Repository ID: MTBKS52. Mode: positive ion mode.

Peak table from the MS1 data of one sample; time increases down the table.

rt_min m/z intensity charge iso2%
16.81 646.618 3.2e1 - -
16.81 581.570 2.7e1 - -
16.81 564.201 1.8e1 - -
16.81 570.609 1.7e1 - -
16.81 436.342 1.7e1 - -
16.82 606.582 3.6e1 - -
16.82 550.185 3.0e1 - -
16.82 658.615 2.6e1 - -
16.82 671.607 2.1e1 - -
16.82 613.544 1.2e1 - -
16.82 124.089 9.1e0 - -
16.82 513.510 9.1e0 - -
16.83 590.571 2.7e1 - -
16.83 718.698 1.9e1 - -
16.83 704.693 1.8e1 - -
16.83 687.660 1.8e1 - -
16.83 259.158 1.5e1 - -
16.83 531.384 1.1e1 - -
16.83 112.013 8.1e0 - -
16.83 116.106 6.1e0 - -
16.84 540.537 2.7e1 - -
16.84 664.651 2.4e1 - -
16.84 102.091 1.9e1 - -
16.84 580.580 4.3e1 - -
16.84 634.617 3.8e1 - -
16.84 604.570 3.5e1 - -
16.84 567.562 2.2e1 - -
16.84 528.540 8.1e0 - -
16.85 594.588 3.9e1 - -
16.85 392.298 2.1e1 - -
16.85 694.670 1.9e1 - -
16.85 671.645 1.7e1 - -
16.86 618.582 4.2e1 - -
16.86 635.631 2.7e1 - -
16.86 588.552 2.4e1 - -
16.86 677.663 1.2e1 - -
16.86 669.684 6.1e0 - -
16.87 217.107 2.2e1 - -
16.87 215.130 2.0e1 - -
16.87 520.476 1.4e1 - -
16.87 583.471 9.1e0 - -
16.88 620.614 4.0e1 - -
16.88 576.549 3.8e1 1 -
16.88 589.538 1.6e1 - -
16.88 136.020 1.3e1 - -
16.88 543.467 8.1e0 - -
16.89 674.652 2.3e1 - -
16.89 628.578 2.0e1 - -
16.89 546.499 1.8e1 - -
16.89 487.374 1.8e1 - -
16.89 655.595 1.7e1 - -
16.90 592.577 4.8e1 - -
16.90 548.511 2.6e1 - -
16.90 521.483 1.5e1 - -
16.90 171.151 1.3e1 - -
16.90 158.961 1.1e1 - -
16.90 393.306 4.2e1 - -
16.90 636.639 3.4e1 - -
16.90 644.607 2.4e1 - -
16.90 498.509 1.3e1 - -
16.90 742.710 1.0e1 - -
16.90 541.113 1.0e1 - -
16.90 510.392 8.0e0 - -
16.91 536.510 2.6e1 - -
16.91 663.657 2.1e1 - -
16.91 722.607 1.9e1 - -
16.91 706.691 1.5e1 - -
16.91 512.498 1.4e1 - -
16.91 506.473 1.1e1 - -
16.92 633.592 3.8e1 - -
16.92 550.532 3.1e1 - -
16.92 588.542 2.6e1 - -
16.92 399.303 2.5e1 - -
16.92 585.515 2.4e1 - -
16.92 534.510 2.0e1 - -
16.92 105.956 1.0e1 - -
16.92 475.396 8.1e0 - -
16.92 459.359 7.1e0 - -
16.93 606.593 3.9e1 - -
16.93 619.592 2.6e1 - -
16.93 129.990 1.5e1 - -
16.93 519.448 1.3e1 - -
16.93 583.605 1.3e1 - -
16.93 518.463 1.2e1 - -
16.93 504.454 9.1e0 - -
16.93 669.684 6.1e0 - -
16.94 620.606 4.6e1 - -
16.94 102.127 4.1e1 - -
16.94 538.527 3.0e1 - -
16.94 617.574 2.2e1 - -
16.94 561.495 1.5e1 - -
16.94 549.501 1.5e1 - -
16.94 149.941 1.4e1 - -
16.94 728.690 1.4e1 - -
16.95 596.604 3.8e1 - -
16.95 552.545 3.3e1 - -
16.95 562.525 2.8e1 - -
16.95 487.351 2.0e1 - -
16.95 273.168 4.3e1 - -
16.95 111.019 2.1e1 - -
16.95 475.396 8.1e0 - -
16.96 606.581 3.4e1 - -
16.96 621.618 2.8e1 - -
16.96 658.621 2.5e1 - -
16.96 681.664 2.1e1 - -
16.96 103.956 2.1e1 - -
16.96 112.087 1.8e1 - -
16.96 665.700 1.3e1 - -
16.97 560.499 2.0e1 - -
16.98 634.627 3.6e1 - -
16.98 631.574 2.4e1 - -
16.98 630.591 2.3e1 - -
16.98 170.092 1.4e1 - -
16.98 518.472 1.1e1 - -
16.98 621.431 6.1e0 - -
16.99 102.130 4.1e1 - -
16.99 563.524 2.1e1 - -
17.00 407.340 4.5e1 - -
17.00 193.161 4.5e1 - -
17.00 678.675 3.8e1 - -
17.00 392.301 2.7e1 - -
17.00 673.635 1.4e1 - -
17.00 707.694 9.1e0 - -
17.01 697.660 3.3e1 - -
17.01 575.525 2.4e1 - -
17.01 633.609 2.2e1 - -
17.01 585.504 1.6e1 - -
17.01 604.584 3.0e1 - -
17.01 226.953 1.4e1 - -
17.01 570.599 1.1e1 - -
17.02 587.529 2.2e1 - -
17.02 704.602 9.2e0 - -
17.03 359.249 1.5e1 - -
17.04 568.575 2.9e1 - -
17.04 663.665 2.3e1 - -
17.05 648.647 4.2e1 - -
17.05 554.555 3.1e1 - -
17.05 660.644 3.0e1 - -
17.05 611.549 2.3e1 - -
17.05 672.624 1.9e1 - -
17.05 149.025 1.4e1 - -
17.05 503.417 1.3e1 - -
17.05 495.457 1.2e1 - -
17.06 793.590 4.1e1 - -
17.06 576.548 3.8e1 - -
17.06 616.588 2.7e1 - -
17.06 605.570 3.2e1 - -
17.06 548.511 2.6e1 - -
17.06 670.633 2.4e1 - -
17.07 604.578 4.4e1 - -
17.07 391.286 3.8e1 - -
17.07 664.659 3.6e1 1 -
17.07 653.648 2.4e1 - -
17.07 171.149 1.2e1 - -
17.07 486.492 7.0e0 - -
17.08 564.541 4.8e1 - -
17.08 664.666 4.2e1 - -
17.08 644.608 3.9e1 - -
17.08 609.602 3.6e1 - -
17.08 538.536 3.3e1 - -
17.08 487.364 3.2e1 - -
17.08 659.612 2.3e1 - -
17.08 673.639 2.1e1 - -
17.08 393.304 1.9e1 - -
17.08 158.963 1.3e1 - -
17.09 538.527 3.9e1 - -
17.09 676.665 3.5e1 - -
17.09 539.535 2.5e1 - -
17.09 561.497 2.4e1 - -
17.09 597.619 2.4e1 - -
17.09 535.494 1.9e1 - -
17.09 506.471 1.4e1 - -
17.09 102.094 1.3e1 - -
17.10 792.599 4.7e1 - -
17.10 570.469 3.0e1 - -
17.10 522.504 3.0e1 - -
17.10 614.571 2.4e1 - -
17.10 265.967 2.1e1 - -
17.10 105.954 1.5e1 - -
17.10 438.375 1.1e1 - -
17.11 596.600 4.5e1 - -
17.11 652.655 3.7e1 - -
17.11 770.624 3.4e1 - -
17.11 496.479 2.2e1 - -
17.11 682.651 2.2e1 - -
17.11 508.472 1.9e1 - -
17.12 600.540 2.7e1 - -
17.12 226.957 2.7e1 - -
17.12 521.474 2.2e1 - -
17.12 532.473 2.4e1 - -
17.12 740.717 1.5e1 - -
17.12 528.553 1.5e1 - -
17.12 723.724 1.2e1 - -
17.13 577.537 3.6e1 - -
17.13 560.516 2.5e1 - -
17.13 642.592 2.5e1 - -
17.13 534.491 2.3e1 - -
17.14 736.553 4.3e1 - -
17.14 607.595 4.0e1 - -
17.14 610.618 3.8e1 - -
17.14 591.551 3.6e1 - -
17.14 702.691 2.9e1 - -
17.14 524.510 2.7e1 - -
17.14 681.477 2.6e1 - -
17.14 540.559 2.6e1 - -
17.14 378.347 1.1e1 - -
17.15 747.534 4.6e1 1 -
17.15 674.649 3.7e1 - -
17.15 718.699 2.3e1 - -
17.15 663.657 2.1e1 - -
17.15 555.556 1.9e1 - -
17.15 506.456 1.4e1 - -
17.15 750.747 1.0e1 - -
17.16 549.511 2.9e1 - -
17.16 744.524 1.9e1 - -
17.16 528.449 1.6e1 - -
17.16 737.534 1.5e1 - -
17.16 509.483 1.4e1 - -
17.16 519.463 1.3e1 - -
17.16 576.402 9.1e0 - -
17.16 429.312 9.1e0 - -
17.17 552.552 4.6e1 - -
17.17 619.583 3.2e1 - -
17.17 414.278 1.3e1 - -
17.17 660.636 4.5e1 - -
17.17 265.963 2.8e1 - -
17.17 103.957 2.7e1 - -
17.17 551.531 2.6e1 - -
17.17 546.500 2.0e1 - -
17.17 136.022 1.0e1 - -
17.17 147.940 9.1e0 - -
17.18 579.563 3.4e1 - -
17.18 217.110 2.5e1 - -
17.18 512.509 1.9e1 - -
17.18 559.499 1.8e1 - -
17.18 712.224 1.6e1 - -
17.18 654.693 1.6e1 - -
17.18 568.462 8.7e0 - -
17.19 273.163 4.7e1 - -
17.19 604.580 4.1e1 - -
17.19 588.550 3.2e1 - -
17.19 493.451 1.4e1 - -
17.19 183.193 1.1e1 - -
17.19 365.896 9.1e0 - -
17.20 595.589 4.5e1 - -
17.20 567.568 3.5e1 - -
17.20 510.496 2.8e1 - -
17.20 656.616 2.4e1 - -
17.20 686.193 2.4e1 - -
17.20 657.605 2.4e1 - -
17.20 498.492 1.6e1 - -
17.20 149.933 1.4e1 - -
17.21 684.206 4.1e1 - -
17.21 581.584 3.4e1 - -
17.21 548.516 3.2e1 - -
17.21 642.585 2.7e1 - -
17.21 124.086 1.3e1 - -
17.22 647.616 2.8e1 - -
17.22 587.525 2.6e1 - -
17.22 699.218 2.5e1 - -
17.22 393.308 1.8e1 - -
17.23 674.641 4.7e1 - -
17.23 602.561 3.4e1 - -
17.23 508.482 2.7e1 - -
17.23 686.212 2.2e1 - -
17.23 136.027 1.0e1 - -
17.23 648.639 4.8e1 - -
17.23 487.371 4.3e1 - -
17.23 562.535 4.2e1 - -
17.23 570.589 1.7e1 - -
17.23 449.384 1.0e1 - -
17.24 568.572 4.2e1 - -
17.24 692.664 3.3e1 - -
17.24 586.521 2.4e1 - -
17.25 534.499 3.1e1 - -
17.25 567.558 3.1e1 - -
17.25 686.672 2.5e1 - -
17.25 129.990 2.4e1 - -
17.25 494.465 1.8e1 - -
17.26 576.541 4.2e1 - -
17.26 624.623 4.1e1 - -
17.26 614.568 2.4e1 - -
17.26 547.484 2.3e1 - -
17.26 528.535 1.2e1 - -
17.26 170.092 1.0e1 - -
17.27 582.584 4.3e1 - -
17.27 664.659 3.6e1 - -
17.27 524.517 3.1e1 - -
17.27 553.538 3.0e1 - -
17.27 217.109 2.4e1 - -
17.28 182.192 4.7e1 - -
17.28 582.595 4.3e1 - -
17.28 621.605 4.1e1 - -
17.28 512.519 2.6e1 - -
17.28 265.966 2.4e1 - -
17.28 510.507 2.1e1 - -
17.28 545.473 2.0e1 - -
17.28 136.019 1.3e1 - -
17.28 401.940 9.1e0 - -
17.28 538.527 3.9e1 - -
17.28 413.268 3.2e1 - -
17.28 574.523 2.7e1 - -
17.28 537.522 2.5e1 - -
17.28 511.502 1.5e1 - -
17.28 105.959 1.5e1 - -
17.28 698.234 1.4e1 - -
17.28 710.668 1.1e1 - -
17.29 146.982 4.5e1 - -
17.29 520.473 2.4e1 - -
17.29 506.473 2.4e1 - -
17.29 112.089 2.2e1 - -
17.29 149.933 1.1e1 - -
17.30 103.958 2.6e1 - -
17.30 509.484 1.8e1 - -
17.30 326.881 1.4e1 - -
17.30 765.520 9.1e0 - -
17.31 577.535 4.2e1 - -
17.31 644.602 3.3e1 - -
17.31 563.515 3.2e1 - -
17.31 645.610 3.1e1 - -
17.31 688.671 2.8e1 - -
17.31 669.591 2.0e1 - -
17.31 598.507 1.9e1 - -
17.32 678.666 4.5e1 - -
17.32 562.526 3.6e1 - -
17.32 536.510 3.2e1 - -
17.32 643.592 2.8e1 - -
17.32 573.508 2.2e1 - -
17.32 683.646 2.1e1 - -
17.32 736.693 1.3e1 - -
17.33 662.655 4.7e1 - -
17.33 443.327 4.7e1 - -
17.33 658.619 3.3e1 - -
17.33 577.543 3.1e1 - -
17.33 537.508 2.4e1 - -
17.33 545.465 1.3e1 - -
17.34 190.903 9.8e0 - -
17.34 591.559 3.6e1 - -
17.34 217.105 3.3e1 - -
17.34 531.398 3.1e1 - -
17.34 413.277 3.1e1 - -
17.34 575.415 2.5e1 - -
17.34 149.939 1.2e1 - -
17.35 585.501 2.8e1 - -
17.35 570.471 2.7e1 - -
17.35 628.572 2.4e1 - -
17.35 158.963 2.3e1 - -
17.35 641.571 2.2e1 - -
17.35 710.678 2.2e1 - -
17.35 519.452 1.5e1 - -
17.35 506.474 1.4e1 - -
17.36 660.632 4.7e1 - -
17.36 568.574 3.9e1 - -
17.36 339.343 3.3e1 - -
17.36 707.703 2.0e1 - -
17.36 464.419 1.3e1 - -
17.36 760.751 1.2e1 - -
17.37 549.520 3.0e1 - -
17.37 560.508 2.7e1 - -
17.37 526.407 1.6e1 - -
17.37 406.338 1.5e1 - -
17.37 717.685 1.5e1 - -
17.38 617.560 3.6e1 - -
17.38 550.516 3.5e1 - -
17.38 129.987 2.9e1 - -
17.38 539.524 2.5e1 - -
17.38 597.617 2.5e1 - -
17.38 759.696 1.6e1 - -
17.38 731.712 1.4e1 - -
17.38 495.465 1.3e1 - -
17.39 619.594 3.6e1 - -
17.39 601.546 2.5e1 - -
17.39 186.151 6.1e0 - -
17.39 664.668 3.9e1 - -
17.39 630.590 3.5e1 - -
17.39 570.597 2.0e1 - -
17.39 556.478 1.6e1 - -
17.39 518.467 1.5e1 - -
17.40 674.639 4.4e1 - -
17.40 577.544 3.7e1 - -
17.40 226.952 3.5e1 - -
17.40 684.648 2.3e1 - -
17.40 740.693 1.5e1 - -
17.40 746.727 1.2e1 - -
17.40 541.445 1.0e1 - -
17.40 757.726 8.1e0 - -
17.41 644.598 3.6e1 - -
17.41 649.622 3.5e1 - -
17.41 537.520 2.1e1 - -
17.41 112.086 1.8e1 - -
17.41 708.500 1.2e1 - -
17.41 157.085 1.0e1 - -
17.42 593.577 4.0e1 - -
17.42 692.698 3.7e1 - -
17.42 720.712 2.1e1 - -
17.43 636.631 4.8e1 - -
17.43 602.552 3.8e1 - -
17.43 659.618 2.8e1 - -
17.43 628.574 2.7e1 - -
17.44 646.615 4.2e1 - -
